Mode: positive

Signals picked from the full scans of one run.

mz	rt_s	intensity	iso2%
747.324	319	1.5e2	-
823.338	320	1.6e2	-
839.336	321	1.7e2	18
575.173	325	1.3e3	9
1202.396	325	2.0e2	-
610.212	331	1.7e2	-
575.174	341	2.4e2	-
202.125	341	1.6e2	9
369.115	344	2.5e2	-
809.323	345	1.7e2	20
532.042	353	3.3e2	48
955.237	353	1.5e2	43
414.161	353	1.4e2	-
236.108	354	1.6e3	-
398.161	354	1.5e3	13
875.284	354	7.3e2	34
451.076	354	5.4e2	15
238.112	354	2.5e2	-
218.102	354	2.4e2	15
422.124	354	1.9e2	-
478.121	354	1.5e2	-
138.127	354	4.0e2	-
237.116	354	3.3e2	-
876.286	354	3.0e2	32
202.125	355	1.6e2	-
252.108	355	1.4e2	-
414.158	355	1.4e2	-
837.354	355	2.4e2	19
823.341	370	1.9e2	16
575.176	376	1.5e2	11
543.206	376	4.3e2	-
575.174	378	1.4e2	-
158.962	458	2.6e2	-
482.223	478	1.5e2	-
418.221	535	3.3e2	-
267.122	535	1.8e2	-
387.174	535	1.9e3	-
790.383	535	3.3e2	-
105.070	535	2.9e2	-
121.065	535	1.7e2	-
